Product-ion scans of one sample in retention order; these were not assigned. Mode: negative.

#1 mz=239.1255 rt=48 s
59.0150: 25.9
74.9912: 7.0
91.0208: 7.0
91.9347: 3.5
94.0457: 3.5
97.0661: 3.5
109.0592: 3.5
116.9295: 7.0
138.0705: 3.5
139.0331: 3.5
143.1119: 7.0
149.0077: 10.5
154.0670: 3.5
157.1202: 100.0
167.1419: 3.5
195.1403: 14.0
206.9982: 7.0
223.0294: 19.7

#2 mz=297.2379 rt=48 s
83.0501: 33.3
96.9526: 33.3
96.9664: 66.7
112.9855: 33.3
129.0574: 66.7
157.1255: 66.7
183.0081: 66.7
183.0195: 33.3
196.0364: 33.3
217.0972: 33.3
237.0034: 66.7
241.2142: 33.3
264.9792: 33.3
279.2258: 33.3
281.0155: 33.3
297.2418: 100.0

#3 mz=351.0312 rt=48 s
59.0150: 3.1
79.9562: 3.1
94.9801: 6.2
129.0527: 6.2
157.1184: 3.1
171.1421: 9.3
183.0119: 3.1
236.1043: 3.1
255.2396: 15.4
266.0760: 3.1
266.1379: 3.1
271.2372: 6.2
286.0551: 3.1
287.0756: 17.6
297.1400: 9.3
297.2418: 3.1
351.0342: 100.0

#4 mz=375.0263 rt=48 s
44.9983: 3.6
59.0171: 7.3
61.9887: 9.1
79.9625: 5.5
93.0306: 3.6
146.9650: 9.1
157.1202: 3.6
195.0422: 5.5
221.1490: 3.6
236.1043: 7.3
243.0837: 3.6
271.0683: 9.1
272.0756: 3.6
273.0801: 5.5
289.0836: 7.3
311.0793: 3.6
353.0484: 100.0
375.0272: 67.5

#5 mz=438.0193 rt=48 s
93.0346: 3.4
236.1022: 3.4
271.0729: 5.1
353.0458: 100.0
353.2042: 3.4
354.0445: 6.8
375.0327: 21.6
375.2477: 6.8

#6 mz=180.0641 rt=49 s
79.9574: 100.0
148.0401: 4.0

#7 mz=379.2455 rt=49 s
59.0117: 3.8
61.9897: 5.7
79.9574: 19.5
96.9567: 5.7
129.0542: 5.7
157.1219: 5.7
199.1630: 3.8
221.1593: 3.8
283.2623: 100.0
297.2416: 3.8
299.2484: 3.8
299.2630: 3.8

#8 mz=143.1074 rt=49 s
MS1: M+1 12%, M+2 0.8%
57.9725: 100.0

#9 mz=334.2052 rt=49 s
74.0087: 100.0
79.9587: 33.3
80.9620: 33.3
111.0284: 33.3
334.2100: 66.7

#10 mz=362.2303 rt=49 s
59.0160: 15.1
61.9842: 7.5
79.9474: 7.5
79.9562: 15.1
80.9607: 7.5
93.0414: 7.5
106.9840: 7.5
129.0526: 7.5
198.0719: 7.5
277.0135: 7.5
277.0416: 7.5
277.1890: 7.5
334.1945: 15.1
362.2317: 100.0

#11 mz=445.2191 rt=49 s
59.0160: 32.8
71.0128: 10.9
93.0332: 10.9
95.9534: 10.9
115.0756: 10.9
119.9465: 10.9
129.0590: 100.0
220.1491: 43.8
221.1530: 54.7
221.1719: 10.9
236.1064: 97.4
293.1712: 21.9
293.1857: 21.9
362.2344: 32.8
362.2531: 21.9
371.0322: 21.9
371.0511: 21.9
445.2207: 21.9

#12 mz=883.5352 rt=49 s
180.0283: 5.0
220.1470: 5.0
221.1551: 5.0
236.1021: 5.0
445.1822: 5.0
883.5452: 100.0

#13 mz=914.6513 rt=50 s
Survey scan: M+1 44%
129.0558: 100.0
130.0554: 5.8
281.2486: 5.8
541.7935: 5.8
742.5380: 28.9
742.5572: 23.1
742.5801: 5.8
744.5266: 5.8
744.5573: 5.8
770.5455: 11.5
883.4700: 5.8
883.5076: 37.9
883.6078: 11.5
884.5479: 5.8

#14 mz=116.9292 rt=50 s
99.9262: 100.0
116.9280: 6.1

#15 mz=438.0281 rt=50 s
61.9831: 2.8
61.9898: 2.8
79.9587: 7.1
93.0387: 2.8
281.1121: 2.8
351.9378: 2.8
353.0458: 100.0
353.2095: 2.8
354.0551: 13.4
354.0709: 4.3
375.0190: 26.7
415.3038: 2.8
415.3181: 5.7
433.3176: 2.8

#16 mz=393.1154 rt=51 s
59.0139: 36.8
60.9740: 14.7
61.9865: 22.1
89.0251: 7.4
96.9609: 7.4
115.0455: 14.7
129.0431: 7.4
143.1119: 7.4
146.9650: 7.4
157.1219: 7.4
192.0415: 7.4
193.0437: 7.4
198.0641: 14.7
241.0680: 77.4
249.0858: 14.7
271.0660: 14.7
375.0272: 100.0
376.0292: 22.1

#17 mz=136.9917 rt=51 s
45.9925: 6.4
64.9709: 12.9
65.0456: 6.4
66.0010: 6.4
76.9716: 12.9
79.9599: 100.0
80.9645: 6.4
93.0400: 39.0
99.9247: 19.3
108.0212: 19.3

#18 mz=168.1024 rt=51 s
41.9971: 17.9
61.9931: 35.7
66.9577: 8.9
69.0351: 8.9
82.9553: 100.0
93.0210: 8.9
122.0377: 17.9
122.0579: 8.9
123.0098: 8.9
132.8667: 35.7

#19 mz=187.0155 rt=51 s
41.0014: 25.0
57.9554: 25.0
58.9685: 25.0
61.9842: 25.0
68.9954: 25.0
79.9549: 25.0
82.9514: 25.0
107.0508: 75.0
111.9408: 25.0
115.0228: 100.0
118.0291: 25.0
129.0574: 100.0
141.0417: 25.0

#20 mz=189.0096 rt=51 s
41.9962: 50.0
45.0002: 50.0
59.9534: 50.0
79.9549: 100.0
107.0523: 50.0
109.0327: 50.0
129.0542: 50.0
129.0909: 50.0
161.0331: 50.0

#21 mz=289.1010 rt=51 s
61.9886: 33.3
74.0063: 100.0
112.9809: 33.3
129.0558: 66.7
136.9878: 33.3
157.1201: 33.3
169.0729: 33.3

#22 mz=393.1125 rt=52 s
59.0128: 31.7
60.9717: 10.6
61.9853: 10.6
61.9920: 31.7
96.9595: 21.1
115.0394: 10.6
129.0494: 10.6
157.1271: 10.6
192.0473: 21.1
194.0366: 10.6
198.0600: 10.6
217.1095: 10.6
231.0704: 10.6
241.0678: 100.0
251.0899: 10.6
255.2214: 10.6
271.0774: 21.1
375.0242: 66.8

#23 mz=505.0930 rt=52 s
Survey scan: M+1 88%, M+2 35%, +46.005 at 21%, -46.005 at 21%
79.9625: 2.1
93.0319: 3.1
195.0420: 5.2
195.0499: 3.1
223.0251: 2.1
271.0774: 3.1
273.0892: 4.1
283.2527: 2.1
289.0835: 5.2
353.0482: 100.0
353.1829: 2.1
353.2040: 2.1
354.0548: 3.1
375.0188: 20.5
376.0290: 2.1

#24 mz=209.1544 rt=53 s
68.9884: 25.0
68.9942: 25.0
78.9604: 25.0
79.9587: 50.0
96.9594: 25.0
97.0688: 50.0
105.9531: 50.0
112.9869: 25.0
137.0618: 25.0
152.0867: 25.0
209.1505: 100.0

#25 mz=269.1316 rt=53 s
59.0084: 15.2
61.9886: 7.6
62.9626: 100.0
72.9932: 7.6
73.0232: 7.6
79.9574: 7.6
83.0474: 7.6
84.0119: 7.6
94.9157: 7.6
96.9581: 7.6
100.0160: 7.6
116.9279: 69.2
117.0541: 7.6
120.9025: 7.6
121.0339: 7.6
129.0493: 7.6
157.1200: 15.2
197.0566: 15.2

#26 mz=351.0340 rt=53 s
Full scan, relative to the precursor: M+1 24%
59.0128: 11.4
61.9864: 3.8
79.9562: 7.6
79.9612: 3.8
96.9622: 11.4
121.0308: 3.8
129.0541: 15.2
157.1218: 7.6
171.1420: 3.8
220.1407: 7.6
221.1572: 15.2
236.1020: 15.2
255.2304: 100.0
269.2066: 7.6
270.0557: 7.6
271.2300: 11.4
286.0644: 7.6
287.0729: 51.3

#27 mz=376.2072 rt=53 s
59.0117: 24.0
61.9886: 24.0
68.9954: 12.0
79.9536: 12.0
80.9683: 48.0
144.0428: 12.0
157.1218: 24.0
221.1509: 24.0
222.1529: 12.0
236.0977: 48.0
237.1113: 24.0
255.2326: 24.0
272.0777: 24.0
287.0777: 24.0
294.1728: 12.0
351.0365: 100.0

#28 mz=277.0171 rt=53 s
59.0117: 4.4
61.9886: 2.9
76.0314: 2.9
77.0369: 12.4
79.9499: 2.9
79.9562: 4.4
80.9670: 2.9
93.0373: 100.0
96.9594: 2.9
103.9536: 2.9
119.0157: 2.9
120.0204: 2.9
127.1172: 7.3
129.0589: 5.8
133.0124: 4.4
134.0354: 7.3
147.0075: 4.4
205.1523: 5.8

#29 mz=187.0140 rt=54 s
41.9953: 40.0
42.9983: 20.0
45.9925: 20.0
57.9576: 40.0
58.9664: 40.0
61.9865: 40.0
65.9988: 20.0
68.9943: 20.0
78.9854: 20.0
79.9550: 20.0
80.9708: 40.0
81.9524: 20.0
107.0509: 100.0
115.0214: 100.0
129.0542: 60.0
131.0508: 40.0
141.0417: 40.0
144.0429: 40.0

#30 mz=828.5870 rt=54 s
61.9853: 7.0
96.9623: 21.0
110.9559: 7.0
129.0542: 21.0
281.2487: 14.0
327.2214: 7.0
436.2738: 7.0
685.5157: 14.0
685.5378: 7.0
718.5177: 7.0
746.4835: 28.0
746.5411: 14.0
747.5242: 7.0
753.5487: 14.0
754.5751: 100.0
776.5329: 21.0
776.5681: 28.0
778.5821: 28.0

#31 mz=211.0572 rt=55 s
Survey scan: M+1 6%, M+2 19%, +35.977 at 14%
59.0139: 26.6
67.0164: 13.3
68.9978: 13.3
78.9542: 13.3
96.9540: 13.3
125.0599: 13.3
129.0558: 100.0
129.0925: 26.6
135.0100: 13.3
151.0402: 13.3
164.0391: 13.3
167.1055: 13.3

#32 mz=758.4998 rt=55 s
129.0574: 100.0
281.2487: 55.3
685.5010: 18.4
685.5378: 36.8
698.5380: 36.8
698.5751: 36.8
741.4895: 36.8
758.4901: 55.3

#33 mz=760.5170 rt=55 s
59.0117: 7.0
61.9909: 7.0
267.2278: 14.0
268.2394: 7.0
281.2440: 7.0
282.2511: 14.0
283.2340: 7.0
327.2417: 20.9
355.0445: 7.0
673.4725: 27.9
685.5230: 14.0
685.5451: 7.0
686.5241: 27.9
686.5388: 27.9
687.4743: 14.0
687.5369: 100.0
758.5559: 14.0
758.5792: 14.0

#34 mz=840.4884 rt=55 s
80.9114: 8.4
281.2440: 16.7
303.2310: 8.4
426.5204: 8.4
685.4936: 8.4
686.5167: 16.7
687.5148: 16.7
687.5627: 25.1
744.5192: 16.7
744.5575: 100.0
745.5432: 8.4
746.5334: 16.7
760.4650: 16.7
760.5154: 33.5
760.5464: 16.7
766.5297: 49.8
790.4876: 16.7
790.5389: 16.7

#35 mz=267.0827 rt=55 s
59.0085: 25.0
61.9875: 50.0
79.9625: 25.0
96.9595: 25.0
97.0647: 25.0
98.9509: 25.0
111.0447: 25.0
115.0409: 50.0
129.0510: 25.0
171.1494: 50.0
198.0679: 100.0

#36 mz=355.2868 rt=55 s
59.0149: 40.0
61.9864: 20.0
79.9575: 80.0
80.9139: 20.0
80.9658: 20.0
81.9550: 40.0
82.9591: 40.0
93.0346: 100.0
94.0334: 20.0
98.9537: 20.0
123.0129: 20.0
195.0440: 40.0
262.0322: 100.0
273.0962: 40.0
283.2623: 40.0
289.0859: 40.0
337.0468: 40.0
338.0588: 40.0

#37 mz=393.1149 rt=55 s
59.0160: 10.2
61.9864: 10.2
80.9152: 10.2
96.9622: 10.2
198.0679: 10.2
220.1449: 10.2
221.1468: 10.2
236.0999: 20.3
241.0701: 79.4
242.0725: 20.3
271.0728: 20.3
272.0778: 10.2
311.0544: 10.2
355.0524: 20.3
375.0243: 100.0
375.2475: 30.5

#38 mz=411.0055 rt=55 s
59.0139: 16.9
80.9114: 8.5
80.9165: 25.3
151.0834: 8.5
236.0999: 8.5
241.0679: 25.3
241.0832: 16.9
255.2282: 8.5
293.1712: 8.5
333.2730: 8.5
333.2885: 8.5
353.0456: 53.7
353.0667: 8.5
354.0549: 8.5
375.0352: 100.0
375.2448: 8.5
377.2726: 8.5

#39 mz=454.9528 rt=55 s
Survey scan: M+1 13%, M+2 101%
78.9180: 5.7
100.9316: 5.7
146.9650: 5.7
333.2833: 11.3
351.0156: 5.7
353.0536: 100.0
354.0390: 17.0
365.2761: 5.7
371.0539: 22.7
375.0025: 5.7
375.0243: 37.8
375.0488: 5.7
376.0263: 5.7
411.1134: 5.7

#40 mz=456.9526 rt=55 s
100.9316: 7.4
146.9684: 2.9
221.1552: 2.9
277.1493: 2.9
353.0456: 100.0
354.0522: 8.3
355.0365: 4.4
355.0603: 2.9
372.0533: 7.4
375.0352: 12.2
376.0236: 2.9

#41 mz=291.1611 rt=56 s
78.9180: 50.0
79.9562: 50.0
99.9262: 50.0
129.0526: 50.0
138.8757: 100.0
141.1285: 50.0

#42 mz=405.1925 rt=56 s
80.9165: 100.0
141.1285: 100.0
147.0076: 100.0
236.0977: 100.0
241.0701: 100.0
390.1870: 100.0
405.1946: 100.0

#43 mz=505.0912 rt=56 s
61.9931: 3.6
78.9192: 3.6
80.9139: 3.6
129.0558: 10.7
220.1491: 10.7
221.1510: 34.5
236.0848: 3.6
236.1021: 7.1
241.0548: 3.6
241.0766: 3.6
353.0430: 60.4
375.0325: 100.0
376.0345: 7.1
445.2237: 10.7

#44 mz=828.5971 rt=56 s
129.0494: 50.0
327.2289: 50.0
328.2261: 50.0
353.0456: 50.0
375.0298: 100.0
746.4641: 50.0
746.5102: 50.0
746.5332: 100.0
752.1837: 50.0
754.5517: 100.0
778.5505: 50.0
828.5892: 100.0

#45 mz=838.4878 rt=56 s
78.9155: 14.1
80.9165: 14.1
80.9203: 7.0
281.2462: 28.1
375.0189: 14.1
742.5190: 28.1
743.5301: 7.0
744.5305: 100.0
745.5583: 21.1
754.5402: 14.1
754.5942: 7.0
764.5156: 7.0
776.0551: 7.0
828.4153: 7.0
828.4598: 7.0
828.5043: 14.1
828.5164: 7.0
838.4918: 35.1

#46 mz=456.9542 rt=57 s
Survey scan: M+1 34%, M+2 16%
77.0406: 8.8
78.9242: 8.8
80.9152: 4.4
93.0345: 29.0
100.9329: 4.4
121.0261: 4.4
127.1140: 4.4
152.9908: 4.4
221.1550: 8.8
277.1397: 4.4
277.1654: 4.4
293.1687: 4.4
339.1885: 4.4
353.0480: 100.0
354.0388: 8.8
355.0416: 22.1
355.0574: 17.7
375.0186: 17.7

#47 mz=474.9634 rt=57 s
61.9875: 20.0
221.1467: 20.0
237.1091: 20.0
241.0612: 20.0
255.2303: 20.0
353.0269: 20.0
353.0428: 100.0
353.0718: 20.0
355.0363: 20.0
355.0813: 40.0
371.0591: 80.0
372.0666: 20.0
373.0321: 20.0
375.0213: 20.0

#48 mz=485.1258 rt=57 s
74.0075: 40.0
99.0068: 20.0
129.0525: 40.0
163.8968: 40.0
180.8247: 20.0
192.0433: 100.0
199.0757: 20.0
353.0349: 40.0
353.0507: 20.0
371.0591: 60.0
375.0268: 40.0
475.3015: 20.0

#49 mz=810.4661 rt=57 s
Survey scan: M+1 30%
78.9192: 32.5
253.2028: 10.8
485.2787: 10.8
714.5001: 21.7
716.5223: 100.0
717.5193: 21.7
723.4937: 10.8
736.4812: 10.8
810.4634: 21.7

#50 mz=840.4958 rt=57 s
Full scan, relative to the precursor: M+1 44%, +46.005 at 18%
80.9088: 4.4
80.9215: 13.3
255.2258: 4.4
283.2574: 4.4
303.2234: 4.4
714.5264: 4.4
716.4583: 4.4
716.4846: 4.4
716.5373: 17.7
744.5338: 100.0
745.5617: 13.3
745.5847: 8.8
746.5519: 13.3
766.5018: 8.8
766.5329: 31.2
790.5541: 8.8
840.4943: 33.1
840.5065: 8.8

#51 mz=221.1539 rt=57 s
71.0483: 5.3
75.0239: 5.3
77.0357: 5.3
78.9179: 10.6
79.9536: 5.3
80.9177: 10.6
99.9219: 5.3
107.0304: 5.3
116.9279: 51.0
149.0504: 5.3
149.0624: 5.3
164.0858: 15.9
180.8360: 5.3
205.1201: 15.9
206.1255: 10.6
221.1508: 100.0

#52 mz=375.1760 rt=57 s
59.0138: 3.1
79.9574: 4.6
80.9164: 28.6
80.9632: 3.1
93.0345: 9.3
129.0525: 3.1
181.0647: 3.1
195.0478: 6.1
195.0576: 3.1
220.1427: 3.1
221.1592: 11.4
236.1084: 12.8
270.0626: 3.1
271.0750: 7.7
272.0753: 3.1
273.0868: 6.1
289.0738: 4.6
353.0401: 100.0

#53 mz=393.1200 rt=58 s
59.0127: 7.6
61.9886: 7.6
78.9204: 15.1
80.9152: 15.1
129.0525: 15.1
129.0605: 7.6
184.8278: 7.6
198.0599: 7.6
198.0757: 7.6
221.1529: 22.7
236.0998: 22.7
241.0721: 100.0
255.2303: 15.1
291.1608: 7.6
325.0489: 7.6
353.0428: 37.8
375.0322: 37.8
375.0513: 15.1

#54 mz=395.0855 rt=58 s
59.0127: 66.7
61.9842: 33.3
78.9192: 33.3
96.9525: 33.3
220.1448: 33.3
221.1592: 100.0
236.1062: 66.7
241.0546: 66.7
241.0786: 100.0
243.0768: 33.3
275.1550: 33.3
293.1735: 33.3
322.0513: 33.3
323.0557: 33.3
353.0480: 33.3

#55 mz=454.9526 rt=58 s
78.9179: 3.0
163.9040: 3.0
165.8924: 3.0
351.0365: 3.0
353.0454: 100.0
353.0771: 2.9
354.0282: 3.0
354.0520: 7.6
371.0509: 3.0
375.0295: 8.9

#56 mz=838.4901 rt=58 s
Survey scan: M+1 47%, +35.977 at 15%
78.9204: 27.1
80.9139: 13.5
351.0365: 13.5
353.0454: 71.3
353.0745: 13.5
375.0159: 13.5
742.5223: 40.6
742.5568: 13.5
744.5568: 100.0
744.5952: 40.6
745.5502: 13.5

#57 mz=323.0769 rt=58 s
41.9962: 7.5
59.0117: 7.5
78.9155: 15.1
78.9230: 15.1
79.9537: 7.5
116.0605: 15.1
129.0590: 15.1
148.0520: 7.5
175.0742: 7.5
177.0973: 44.1
190.0972: 7.5
192.1135: 30.1
198.0699: 30.1
203.0747: 7.5
208.1358: 7.5
227.1930: 7.5
241.0766: 100.0
305.2063: 22.6

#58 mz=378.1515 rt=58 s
61.9886: 64.7
71.0140: 12.4
78.9205: 24.7
80.9165: 37.1
96.9553: 12.4
101.9832: 24.7
121.0293: 12.4
129.0574: 24.7
198.0580: 12.4
220.1449: 61.8
221.1593: 90.6
236.0999: 100.0
237.1158: 12.4
241.0679: 12.4
275.1598: 12.4
277.0089: 12.4
283.2693: 24.7
293.1736: 12.4

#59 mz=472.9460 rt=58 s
78.9180: 6.2
80.9203: 6.2
115.0786: 6.2
116.9264: 12.3
129.0542: 6.2
143.1152: 6.2
163.8933: 6.2
165.8943: 6.2
182.8256: 15.4
221.1531: 9.3
236.1021: 15.4
293.1688: 12.3
353.0456: 100.0
354.0549: 6.2
355.0497: 9.3
355.0656: 6.2
371.0538: 77.1
391.0034: 12.3

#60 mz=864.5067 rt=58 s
78.9180: 14.1
80.9139: 4.7
281.2392: 4.7
327.2263: 9.4
687.4925: 4.7
687.5146: 9.4
687.5735: 9.4
688.4839: 4.7
688.5282: 4.7
731.5479: 4.7
762.4888: 4.7
768.1292: 4.7
768.5303: 14.1
768.5732: 9.4
770.5612: 100.0
771.5639: 9.4
790.5190: 23.5
864.4988: 18.8

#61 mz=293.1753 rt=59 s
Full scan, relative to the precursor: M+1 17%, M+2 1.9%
177.0898: 2.4
192.1154: 10.5
205.1263: 2.6
218.0941: 4.2
220.1449: 54.5
221.1552: 100.0
236.1021: 36.1

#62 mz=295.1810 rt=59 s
59.0117: 2.8
78.9192: 2.8
148.0503: 2.8
177.0936: 2.8
192.1193: 24.0
193.1217: 2.8
205.1263: 4.1
220.1470: 70.8
221.1531: 100.0
222.1572: 8.6
223.1615: 9.3
236.1021: 26.6
237.1028: 2.8
238.1143: 4.1

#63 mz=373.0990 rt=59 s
59.0128: 10.9
78.9205: 100.0
80.9165: 5.4
91.0235: 2.7
93.0305: 5.4
156.9880: 2.7
158.9908: 8.1
221.1405: 2.7
221.1510: 5.4
236.1021: 10.9
237.1071: 2.7
255.2305: 8.1
287.0492: 2.7
287.0635: 2.7
351.0235: 13.6
351.0498: 5.4

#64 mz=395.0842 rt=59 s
59.0095: 25.0
78.9155: 75.0
80.9165: 25.0
129.0494: 25.0
158.9908: 25.0
161.0331: 25.0
172.9187: 25.0
220.1470: 50.0
221.1531: 100.0
236.0977: 50.0
236.1064: 100.0
275.1551: 25.0
293.1688: 25.0
351.0209: 25.0
373.0568: 25.0

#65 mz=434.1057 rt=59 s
59.0117: 7.1
78.9192: 70.6
80.9152: 100.0
116.9280: 7.1
129.0542: 14.2
129.0622: 7.1
160.8388: 43.5
163.8969: 7.1
192.0453: 7.1
374.2301: 7.1
374.2491: 14.2
375.0270: 28.4
375.0461: 7.1
376.0181: 7.1

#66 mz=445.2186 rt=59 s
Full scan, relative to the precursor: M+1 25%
59.0139: 8.1
71.0093: 8.1
71.0164: 12.2
78.9192: 12.2
80.9190: 8.1
129.0590: 24.8
151.0333: 4.1
160.8388: 4.1
169.0437: 4.1
170.1215: 4.1
182.8237: 8.1
220.1366: 8.1
220.1491: 23.7
221.1552: 66.5
231.1751: 8.1
236.1021: 100.0
275.1691: 20.4
293.1736: 16.3

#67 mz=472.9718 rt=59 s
78.9180: 5.8
80.9253: 5.8
129.0558: 11.6
156.9951: 5.8
157.0056: 5.8
163.8933: 5.8
165.8907: 5.8
220.1428: 17.3
221.1531: 34.3
236.0999: 83.3
236.1129: 31.2
293.1688: 11.6
353.0430: 100.0
354.0469: 5.8
355.0365: 5.8
355.0656: 5.8
371.0511: 62.5
372.1996: 5.8

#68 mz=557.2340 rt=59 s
220.1449: 25.0
236.1085: 75.0
241.0831: 100.0
293.1712: 25.0
353.0377: 75.0
353.0615: 50.0
354.0496: 50.0
371.0295: 25.0
371.0538: 50.0
375.0025: 25.0
455.9462: 25.0
473.2729: 25.0
513.2889: 25.0

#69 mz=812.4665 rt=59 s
78.9205: 20.0
80.9165: 20.0
241.0788: 60.0
253.2119: 20.0
716.4625: 20.0
716.5114: 100.0
716.5452: 20.0
718.5100: 40.0

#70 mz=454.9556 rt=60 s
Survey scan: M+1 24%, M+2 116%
273.0753: 3.1
351.0340: 3.1
353.0535: 100.0
354.0496: 23.8
375.0352: 17.2

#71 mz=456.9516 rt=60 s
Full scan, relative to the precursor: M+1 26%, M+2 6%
100.9400: 5.0
236.1107: 3.3
353.0482: 100.0
354.0549: 13.0
355.0444: 8.3
375.0324: 22.1
455.2864: 3.3

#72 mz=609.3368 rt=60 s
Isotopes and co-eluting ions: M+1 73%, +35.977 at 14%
236.0934: 32.3
243.1230: 16.1
285.1265: 48.5
285.1407: 16.1
293.1688: 32.3
353.0271: 16.1
353.0509: 32.3
609.3372: 100.0

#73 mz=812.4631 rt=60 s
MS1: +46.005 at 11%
80.9165: 28.6
116.9204: 9.5
182.8294: 9.5
227.1930: 9.5
236.0977: 9.5
253.2074: 9.5
456.9759: 9.5
609.3163: 28.6
609.3441: 28.6
660.4991: 9.5
716.4850: 38.2
716.5302: 100.0
717.5046: 19.1
717.5310: 9.5
718.5099: 19.1
718.5439: 19.1
812.4572: 38.2

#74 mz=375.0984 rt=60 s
59.0149: 3.3
78.9217: 5.5
80.9177: 100.0
99.9233: 3.3
220.1491: 4.4
221.1510: 14.6
236.1064: 17.8
271.0751: 7.7
293.1736: 2.2
311.0618: 2.2
311.0792: 2.2

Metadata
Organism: Homo sapiens
MS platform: ABI Sciex 6600 TripleTOF
Study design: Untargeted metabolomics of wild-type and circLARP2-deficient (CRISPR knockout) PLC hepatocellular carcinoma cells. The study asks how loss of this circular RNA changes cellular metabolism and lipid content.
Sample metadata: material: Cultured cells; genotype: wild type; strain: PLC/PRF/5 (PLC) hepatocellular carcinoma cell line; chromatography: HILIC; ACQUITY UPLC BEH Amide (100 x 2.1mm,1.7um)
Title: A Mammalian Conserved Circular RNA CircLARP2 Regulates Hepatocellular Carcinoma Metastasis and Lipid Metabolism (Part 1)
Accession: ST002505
